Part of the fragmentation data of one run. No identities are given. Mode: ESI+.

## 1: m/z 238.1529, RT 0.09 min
strong (>30%): 154.0810 84.0777 196.9151 154.0512

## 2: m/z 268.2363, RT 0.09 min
strong (>30%): 268.2361 209.1656 143.1508
medium (5-30%): 251.1904 149.0215 251.1084 207.9044 195.1152 167.1532 143.1591

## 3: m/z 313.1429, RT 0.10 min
strong (>30%): 313.1394 149.0223 91.0552
medium (5-30%): 252.9626 205.0796 205.0926

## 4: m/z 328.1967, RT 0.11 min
strong (>30%): 311.1739 98.9856 328.1967 283.1783 133.0869
medium (5-30%): 176.0028 174.9857 252.0083 223.9439 250.9977

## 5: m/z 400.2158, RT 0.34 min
strong (>30%): 383.2617 271.1404
medium (5-30%): 88.1089
weak (<5%): 383.1981 199.0599 327.1790 121.0574 165.0828

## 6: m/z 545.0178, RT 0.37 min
strong (>30%): 545.0147 299.0087 463.0144 135.0037
medium (5-30%): 462.9932 269.0003 408.9613 238.9229 217.0779
weak (<5%): 186.9987

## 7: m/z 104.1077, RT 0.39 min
strong (>30%): 60.0804 58.0656
medium (5-30%): 59.0729

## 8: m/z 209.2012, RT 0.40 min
strong (>30%): 209.2025
medium (5-30%): 127.1262 88.9790 148.9969
weak (<5%): 55.0550 104.9940 105.0302

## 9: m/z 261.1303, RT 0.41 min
strong (>30%): 160.0357 201.0916

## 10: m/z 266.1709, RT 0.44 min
strong (>30%): 266.1687
weak (<5%): 171.1189

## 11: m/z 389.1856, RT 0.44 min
strong (>30%): 345.0165 105.0717 106.0707 329.0023 263.0161
medium (5-30%): 326.9855 121.0644 204.9858 128.9530 306.9309

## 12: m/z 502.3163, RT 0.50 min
strong (>30%): 502.3181 88.1135
weak (<5%): 114.0919 119.0896 88.0761

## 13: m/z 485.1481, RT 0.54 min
strong (>30%): 485.1508
medium (5-30%): 425.1297 380.8311

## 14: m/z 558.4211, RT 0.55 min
strong (>30%): 558.4188 541.3950
medium (5-30%): 175.1317
weak (<5%): 349.2539 59.0523 100.1133 541.3682 172.1066

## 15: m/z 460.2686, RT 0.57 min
strong (>30%): 460.2709 415.2153
medium (5-30%): 119.0859 135.0818 281.1343
weak (<5%): 74.0986 107.0857

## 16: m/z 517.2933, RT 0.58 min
strong (>30%): 102.1293 517.2859 352.9662 456.9971
medium (5-30%): 103.0921 462.1029 103.1329

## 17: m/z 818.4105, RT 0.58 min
strong (>30%): 415.2141 432.2376 818.4114
medium (5-30%): 387.1806 404.2052 119.0858 281.1399
weak (<5%): 295.1167 135.0820 369.1723

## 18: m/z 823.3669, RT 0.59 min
strong (>30%): 437.1939 823.3635
medium (5-30%): 409.1639

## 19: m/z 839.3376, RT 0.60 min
strong (>30%): 453.1678 839.3409
medium (5-30%): 425.1367
weak (<5%): 715.7997

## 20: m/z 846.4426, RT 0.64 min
strong (>30%): 415.2117 432.2387 846.4448
medium (5-30%): 119.0853
weak (<5%): 281.1396 135.0797 295.1183 397.1998

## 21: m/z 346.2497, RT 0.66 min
strong (>30%): 329.0063 98.9849
medium (5-30%): 346.2513 174.9901 252.9978 176.9874 250.9957 118.0614 264.1689
weak (<5%): 329.0847

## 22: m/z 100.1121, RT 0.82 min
strong (>30%): 55.0568 100.1146 83.0876
weak (<5%): 58.0686 53.0426

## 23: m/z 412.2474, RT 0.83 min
strong (>30%): 100.1077
medium (5-30%): 55.0581

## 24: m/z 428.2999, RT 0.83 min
strong (>30%): 428.3033
medium (5-30%): 271.1574 100.1160 102.1292 88.1127
weak (<5%): 102.1249 307.8933

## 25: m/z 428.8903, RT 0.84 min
strong (>30%): 299.1501 271.1508
medium (5-30%): 318.9334 98.9881 271.1706 73.0276

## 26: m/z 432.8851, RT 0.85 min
strong (>30%): 432.8844 415.2162
medium (5-30%): 281.1515 119.0804 281.1278
weak (<5%): 93.0698

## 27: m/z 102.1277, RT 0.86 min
strong (>30%): 102.1303 60.0477
medium (5-30%): 60.0847
weak (<5%): 53.0095

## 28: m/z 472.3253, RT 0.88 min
strong (>30%): 472.3249 315.1772 427.3128
medium (5-30%): 133.0868
weak (<5%): 165.0932

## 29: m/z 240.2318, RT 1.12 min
strong (>30%): 195.1161 180.9799 127.0828 73.0291 133.0807 195.1254
medium (5-30%): 85.0427

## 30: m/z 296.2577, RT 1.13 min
strong (>30%): 149.0233 279.1588
medium (5-30%): 121.0272
weak (<5%): 205.0935 57.0729 205.0820 296.2539

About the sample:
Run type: standard
Material: lipid standards
Method: QTOF positive mode
Data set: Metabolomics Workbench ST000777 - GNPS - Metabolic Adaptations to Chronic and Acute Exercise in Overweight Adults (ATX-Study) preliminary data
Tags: Metabolomics Workbench, ST000777, MS analysis
